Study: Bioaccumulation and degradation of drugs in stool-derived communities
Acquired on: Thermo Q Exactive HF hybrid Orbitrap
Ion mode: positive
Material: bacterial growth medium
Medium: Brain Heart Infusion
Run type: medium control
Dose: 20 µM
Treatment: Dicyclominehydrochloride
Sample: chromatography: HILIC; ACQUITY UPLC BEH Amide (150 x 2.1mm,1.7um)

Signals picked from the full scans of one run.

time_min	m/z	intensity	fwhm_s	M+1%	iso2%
2.68	275.124	8.1e5	2	-	-
2.68	531.277	8.1e5	2	-	-
2.68	464.214	7.2e5	2	47	-
2.68	419.214	6.7e5	6	-	-
2.68	86.044	6.7e5	2	-	-
2.68	590.303	6.5e5	2	-	-
2.68	687.356	6.2e5	2	-	-
2.68	388.208	5.7e5	5	-	-
2.68	767.358	5.6e5	2	-	-
2.68	110.060	4.5e5	3	-	-
2.68	549.228	4.4e5	2	-	-
2.68	202.123	4.4e5	25	-	-
2.68	615.335	4.3e5	2	-	-
2.68	498.340	4.2e5	2	-	-
2.68	421.230	4.1e5	3	-	-
2.68	81.017	3.5e5	5	-	-
2.68	411.224	3.4e5	3	-	-
2.68	61.783	3.3e5	4	-	-
2.68	562.254	2.4e6	2	30	-
2.68	157.061	2.1e6	2	-	-
2.68	233.150	1.9e6	2	-	-
2.68	277.140	1.9e6	5	-	-
2.68	280.202	1.8e6	3	-	-
2.68	230.114	1.6e6	2	-	-
2.68	546.276	1.5e6	2	-	-
2.68	333.140	1.2e6	2	-	-
2.68	527.282	1.2e6	3	24	-
2.68	388.135	1.1e6	2	-	-
2.68	133.061	1.1e6	3	-	-
2.68	310.167	1.1e6	6	51	-
2.68	325.149	1.0e6	2	-	-
2.68	589.320	7.8e5	2	-	-
2.68	266.160	6.6e5	2	-	-
2.68	458.309	6.6e5	11	-	-
2.68	308.127	6.3e5	2	-	-
2.68	407.265	6.2e5	3	-	-
2.68	857.425	6.1e5	2	-	-
2.68	459.245	6.0e5	3	-	-
2.68	370.209	5.1e5	3	-	-
2.68	265.086	5.1e5	2	-	-
2.68	182.985	4.9e5	13	-	-
2.68	242.114	4.7e5	2	-	-
2.68	509.245	4.5e5	2	-	-
2.68	457.759	3.3e5	2	-	-
2.69	268.127	1.6e6	3	-	-
2.69	276.138	8.5e5	2	-	-
2.69	382.245	8.1e5	2	-	-
2.69	491.283	7.1e5	2	-	-
2.69	61.536	4.9e5	2	-	-
2.70	290.171	3.9e6	2	12	-
2.70	497.272	3.7e6	3	24	-
2.70	271.129	1.5e6	2	-	-
2.70	374.203	1.5e6	2	-	-
2.70	472.239	7.2e5	6	-	-
2.70	565.262	6.3e5	3	-	-
2.70	508.240	6.2e5	3	-	-
2.70	270.158	5.7e5	4	-	-
2.70	273.145	5.6e5	11	-	-
2.70	212.103	5.3e5	9	-	-
2.70	210.043	4.7e5	3	-	-
2.70	369.176	3.5e5	2	-	-
2.70	660.356	3.2e5	3	-	-
2.70	437.203	4.7e6	3	20	-
2.70	755.394	3.8e6	2	41	8
2.70	528.231	2.7e6	2	18	-
2.70	83.061	2.5e6	2	-	-
2.70	423.198	2.2e6	3	23	-
2.70	118.065	1.6e6	5	-	-
2.70	646.341	1.2e6	3	-	-
2.70	363.151	1.1e6	2	-	-
2.70	635.284	1.0e6	4	-	-
2.70	67.289	8.9e5	2	-	-
2.70	391.219	8.2e5	2	-	-
2.70	418.230	8.2e5	3	-	-
2.70	492.267	7.6e5	4	-	-
2.70	415.219	7.2e5	4	-	-
2.70	460.241	6.8e5	3	-	-
2.70	462.256	6.6e5	2	-	-
2.70	199.108	6.4e5	3	-	-
2.70	499.288	6.2e5	4	-	-
2.70	432.246	6.0e5	4	-	-
2.70	577.837	5.9e5	2	-	-
2.70	67.291	5.9e5	2	-	-
2.70	563.304	5.8e5	2	-	-
2.70	360.188	5.5e5	4	-	-
2.70	385.208	5.0e5	3	-	-
2.70	367.198	4.9e5	2	-	-
2.70	125.071	4.7e5	23	-	-
2.70	577.335	4.7e5	2	-	-
2.70	777.374	4.5e5	2	-	-
2.70	586.320	4.4e5	3	-	-
2.70	443.225	4.2e5	2	-	-
2.70	337.150	4.2e5	3	-	-
2.70	503.283	4.2e5	2	-	-
2.70	330.167	4.1e5	3	-	-
2.70	372.188	3.9e5	3	-	-
2.70	393.179	3.7e5	2	-	-
2.70	519.255	3.4e5	3	-	-
2.71	315.166	4.6e6	2	-	-
2.71	248.132	3.8e6	2	-	-
2.71	214.119	2.2e6	2	-	-
2.71	84.045	1.7e6	2	-	-
2.71	278.117	1.5e6	2	-	-
2.71	244.166	8.6e5	2	-	-
2.71	671.351	7.0e5	2	-	-
2.71	515.283	6.8e5	5	-	-
2.71	206.102	6.7e5	2	-	-
2.71	344.135	5.7e5	4	-	-
2.71	614.840	5.6e5	2	-	-
2.71	251.114	5.5e5	2	-	-
2.71	336.179	5.1e5	2	-	-
2.71	259.141	4.5e5	2	-	-
2.71	448.241	4.3e5	3	-	-
2.71	606.299	4.2e5	2	-	-
2.71	493.250	4.0e5	2	-	-
2.71	148.061	3.7e5	2	-	-
2.71	276.146	3.7e5	2	-	-
2.71	456.245	3.7e5	4	-	-
2.71	336.158	3.6e5	2	-	-
2.71	70.035	3.3e5	2	-	-
2.72	304.150	4.1e6	4	-	-
2.72	184.072	3.0e6	2	-	-
2.72	333.177	1.9e6	5	17	-
2.72	311.124	1.5e6	2	-	-
2.72	381.187	1.4e6	3	18	-
2.72	373.256	1.1e6	2	-	-
2.72	545.236	9.3e5	3	-	-
2.72	665.314	7.8e5	2	-	-
2.72	506.234	7.8e5	3	-	-
2.72	513.340	7.6e5	2	-	-
2.72	296.124	7.2e5	2	-	-
2.72	419.244	5.7e5	2	-	-
2.72	529.298	5.4e5	6	-	-
2.72	382.161	4.9e5	4	-	-
2.72	143.082	4.8e5	2	-	-
2.72	339.165	4.7e5	4	-	-
2.72	344.201	4.0e5	4	-	-
2.72	461.225	4.0e5	3	-	-
2.72	399.224	4.0e5	3	-	-
2.72	504.266	3.7e5	3	-	-
2.72	120.435	3.7e5	2	-	-
2.72	384.177	3.6e5	2	-	-
2.72	98.060	3.4e5	2	-	-
2.72	244.094	4.5e6	4	12	-
2.72	466.228	4.4e6	3	18	-
2.72	348.177	3.7e6	6	20	-
2.72	456.318	2.5e6	4	20	-
2.72	422.214	1.5e6	3	-	-
2.72	95.061	1.4e6	3	-	-
2.72	337.161	1.2e6	3	-	-
2.72	359.193	1.1e6	4	-	-
2.72	288.156	9.9e5	2	-	-
2.72	421.256	9.3e5	2	-	-
2.72	297.108	9.1e5	2	-	-
2.72	879.457	8.5e5	2	-	-
2.72	327.166	7.3e5	6	-	-
2.72	835.417	6.6e5	2	-	-
2.72	892.447	6.5e5	2	93	-
2.72	409.219	5.9e5	2	-	-
2.72	609.228	5.9e5	2	-	-
2.72	272.125	5.8e5	2	-	-
2.72	260.124	5.7e5	4	-	-
2.72	227.139	5.3e5	4	-	-
2.72	188.092	4.5e5	2	-	-
2.72	608.297	3.8e5	2	-	-
2.72	472.204	3.4e5	2	-	-
2.73	813.436	4.6e6	2	45	13
2.73	430.230	3.9e6	3	22	-
2.73	244.647	2.2e6	3	29	-
2.73	134.081	1.9e6	2	-	-
2.73	571.309	1.9e6	2	35	-
2.73	662.326	1.4e6	4	30	-
2.73	868.405	9.4e5	2	-	-
2.73	158.118	7.8e5	11	-	-
2.73	413.203	7.4e5	2	-	-
2.73	152.057	7.2e5	2	-	-
2.73	274.152	4.8e5	6	-	-
2.73	278.124	3.2e5	4	-	-
2.74	390.187	3.1e6	3	15	-
2.74	528.266	2.1e6	3	27	-
2.74	431.214	1.8e6	7	-	-
2.74	488.288	1.6e6	3	33	-
2.74	301.151	1.6e6	3	-	-
2.74	450.256	1.5e6	3	-	-
2.74	162.076	1.3e6	3	-	-
2.74	284.197	9.5e5	2	-	-
2.74	282.182	7.1e5	2	-	-
2.74	305.154	5.8e5	4	-	-
2.74	239.114	4.6e5	6	-	-
2.74	231.171	3.4e5	6	-	-
2.74	357.177	3.9e6	2	18	-
2.74	91.552	2.5e6	2	-	-
2.74	110.072	2.5e6	2	-	-
2.74	212.176	1.9e6	2	-	-
2.74	91.554	1.8e6	2	-	-
2.74	362.192	1.6e6	9	-	-
2.74	416.287	1.4e6	5	-	-
2.74	251.150	1.4e6	2	-	-
2.74	345.177	1.4e6	5	-	-
2.74	516.266	1.1e6	2	-	-
2.74	559.328	1.0e6	3	-	-
2.74	458.225	9.9e5	3	-	-
2.74	338.135	9.0e5	2	-	-
2.74	385.256	7.6e5	5	-	-
2.74	386.203	6.9e5	4	-	-
2.74	430.303	6.6e5	10	-	-
2.74	269.124	6.6e5	4	-	-
2.74	387.151	6.6e5	2	-	-
2.74	166.061	5.9e5	2	-	-
2.74	235.119	5.7e5	13	-	-
2.74	223.155	5.7e5	2	-	-
2.74	388.196	4.7e5	2	-	-
2.74	288.167	4.4e5	4	-	-
2.74	354.079	4.4e5	2	-	-
2.74	447.209	4.3e5	4	-	-
2.74	91.803	4.2e5	2	-	-
2.74	234.124	4.0e5	2	-	-
2.74	540.318	3.6e5	5	-	-
2.74	158.081	3.4e5	4	-	-
2.74	406.182	3.3e5	2	-	-
2.74	91.805	3.3e5	2	-	-
2.74	225.123	3.3e5	2	-	-
2.75	359.265	3.9e6	3	-	-
2.75	310.140	3.3e6	2	-	-
2.75	157.097	2.1e6	2	-	-
2.75	120.081	2.0e6	53	-	-
2.75	595.320	1.7e6	2	-	-
2.75	129.102	1.3e6	2	-	-
2.75	316.151	1.2e6	2	-	-
2.75	478.230	1.1e6	2	-	-
2.75	275.135	1.0e6	2	-	-
2.75	375.239	1.0e6	2	-	-
2.75	284.122	9.9e5	2	-	-
2.75	218.114	9.9e5	4	-	-
2.75	393.250	9.7e5	2	-	-
2.75	64.702	8.6e5	2	-	-
2.75	328.198	8.5e5	2	-	-
2.75	295.249	7.2e5	2	-	-
2.75	474.329	7.0e5	3	-	-
2.75	322.143	6.9e5	2	-	-
2.75	279.145	6.7e5	2	-	-
2.75	476.262	6.2e5	2	-	-
2.75	377.221	5.8e5	2	-	-
2.75	496.762	5.7e5	2	-	-
2.75	674.299	4.9e5	2	-	-
2.75	302.146	4.8e5	2	-	-
2.75	64.703	4.7e5	2	-	-
2.75	363.187	4.4e5	6	-	-
2.75	292.103	4.1e5	2	-	-
2.75	567.275	3.9e5	2	-	-
2.75	145.579	3.8e5	2	-	-
2.75	97.040	3.6e5	3	-	-
2.75	679.255	3.3e5	2	-	-
2.76	573.315	2.4e6	2	24	-
2.76	231.111	1.9e6	2	-	-
2.76	687.333	1.6e6	2	60	-
2.76	659.336	1.3e6	2	-	-
2.76	543.277	1.3e6	2	-	-
2.76	459.220	1.2e6	2	-	-
2.76	263.114	1.2e6	2	-	-
2.76	361.208	1.2e6	10	-	-
2.76	562.272	8.2e5	2	-	-
2.76	302.135	7.8e5	6	-	-
2.76	661.286	4.5e5	2	-	-
2.76	224.113	4.5e5	4	-	-
2.76	374.689	4.0e6	2	-	-
2.76	142.098	3.5e6	2	-	-
2.76	336.228	3.2e6	2	20	-
2.76	375.188	3.2e6	5	-	-
2.76	345.250	2.5e6	2	18	-
2.76	360.150	2.5e6	2	-	-
2.76	422.250	1.9e6	2	-	-
2.76	557.366	1.3e6	3	26	-
2.76	179.128	1.2e6	2	-	-
2.76	265.130	5.3e5	2	-	-
2.76	647.324	4.8e5	3	-	-
2.76	638.423	4.8e5	3	-	-
2.76	410.158	4.2e5	2	-	-
2.76	326.134	4.1e5	4	-	-
2.76	557.293	4.0e5	5	-	-
2.76	358.253	3.8e5	2	-	-
2.77	334.161	4.7e6	3	14	-
2.77	253.093	2.7e6	2	-	-
2.77	368.230	2.6e6	2	-	-
2.77	233.150	2.3e6	2	-	-
2.77	304.161	1.5e6	2	-	-
2.77	357.188	1.5e6	2	-	-
2.77	287.117	1.4e6	2	-	-
2.77	722.318	1.3e6	3	31	-
2.77	718.361	7.8e5	2	-	-
2.77	170.165	7.7e5	2	-	-
2.77	499.259	7.7e5	2	-	-
2.77	334.143	7.4e5	3	-	-
2.77	254.648	7.0e5	2	-	-
2.77	193.132	6.4e5	4	-	-
2.77	253.130	6.0e5	4	-	-
2.77	274.176	4.3e5	2	-	-
2.77	319.715	3.6e5	3	-	-
2.77	371.193	3.2e5	5	-	-
2.78	149.027	4.1e6	2	-	-
2.78	376.172	2.6e6	5	-	-
2.78	231.098	2.1e6	2	-	-
2.78	383.204	2.0e6	2	-	-
2.78	364.162	1.9e6	2	19	-
2.78	274.092	1.9e6	4	-	-
2.78	502.251	1.5e6	2	-	-
2.78	653.362	1.5e6	2	-	-
2.78	180.087	1.0e6	2	-	-
2.78	432.209	9.0e5	4	-	-
2.78	303.145	8.2e5	2	-	-
2.78	408.198	7.8e5	5	-	-
2.78	454.193	7.7e5	2	-	-
2.78	129.139	5.6e5	2	-	-
2.78	502.323	4.0e5	3	-	-
2.78	230.186	3.7e6	2	11	-
2.78	340.198	3.4e6	3	18	-
2.78	361.198	1.5e6	3	-	-
2.78	487.216	1.4e6	2	-	-
2.78	265.085	1.3e6	3	-	-
2.78	423.260	1.0e6	3	-	-
2.78	524.211	9.3e5	2	-	-
2.78	693.249	8.9e5	2	-	-
2.78	433.193	7.6e5	4	-	-
2.78	431.232	7.4e5	1	-	-
2.78	136.062	6.6e5	6	-	-
2.78	502.216	6.2e5	2	-	-
2.78	241.129	4.5e5	5	-	-
2.78	194.139	3.9e5	3	-	-
2.78	126.055	3.5e5	24	-	-
2.79	389.203	2.6e6	3	-	-
2.79	125.000	2.6e6	2	-	-
2.79	656.381	2.6e6	3	39	-
2.79	263.106	2.1e6	3	-	-
2.79	64.778	1.2e6	2	-	-
2.79	64.779	8.6e5	2	-	-
2.79	623.316	7.7e5	2	-	-
2.79	523.227	7.4e5	2	-	-
2.79	333.166	7.3e5	2	-	-
2.79	390.753	6.6e5	2	-	-
2.79	296.066	6.0e5	2	-	-
2.79	482.309	4.3e5	5	-	-
2.80	184.073	3.7e6	2	-	-
2.80	545.307	2.8e6	2	25	-
2.80	519.229	2.2e6	2	-	-
2.80	259.275	2.1e6	2	-	-
2.80	256.953	1.8e6	2	-	-
2.80	198.124	1.7e6	2	-	-
2.80	328.694	1.3e6	3	38	-
2.80	650.367	1.1e6	2	-	-
2.80	98.985	8.7e5	2	-	-
2.80	303.155	8.0e5	2	-	-
2.80	573.288	8.0e5	3	-	-
2.80	780.498	7.5e5	3	-	-
2.80	471.257	7.4e5	3	-	-
2.80	488.307	7.3e5	5	-	-
2.80	424.219	6.8e5	3	-	-
2.80	316.163	6.5e5	3	-	-
2.80	577.282	5.0e5	1	-	-
2.80	101.071	4.4e5	2	-	-
2.80	109.069	3.3e6	2	-	-
2.80	477.219	2.1e6	2	-	-
2.80	252.171	2.0e6	3	-	-
2.80	329.182	1.9e6	3	-	-
2.80	608.296	8.2e5	2	-	-
2.80	467.262	7.7e5	3	-	-
2.80	404.214	7.1e5	9	-	-
2.80	342.070	6.8e5	2	-	-
2.80	394.128	6.8e5	2	-	-
2.80	449.224	6.4e5	2	-	-
2.80	65.050	5.9e5	5	-	-
2.80	81.017	3.2e5	11	-	-
2.81	333.192	3.7e6	2	-	-
2.81	437.251	3.4e6	5	24	-
2.81	325.043	2.1e6	2	-	-
2.81	227.103	1.4e6	3	-	-
2.81	292.150	1.2e6	3	-	-
2.81	83.061	1.1e6	3	-	-
2.81	440.226	9.6e5	3	-	-
2.81	226.155	9.5e5	3	-	-
2.81	61.032	8.8e5	2	-	-
2.81	239.139	8.0e5	4	-	-
2.81	606.262	7.6e5	3	-	-
2.81	241.658	7.2e5	3	-	-
2.81	61.033	7.0e5	2	-	-
2.81	415.227	6.9e5	2	-	-
2.81	442.277	6.8e5	5	-	-
2.81	598.392	6.7e5	3	-	-
2.81	366.729	6.3e5	2	-	-
2.81	430.277	6.3e5	6	-	-
2.81	391.182	6.0e5	6	-	-
2.81	457.241	5.9e5	4	-	-
2.81	63.203	5.8e5	2	-	-
2.81	297.108	5.5e5	2	-	-
2.81	261.194	5.4e5	4	-	-
2.81	206.721	5.0e5	4	-	-
2.81	362.156	2.7e6	3	-	-
2.81	319.140	2.5e6	2	-	-
2.81	588.299	2.0e6	2	-	-
2.81	302.135	1.8e6	2	-	-
2.81	199.083	1.5e6	2	-	-
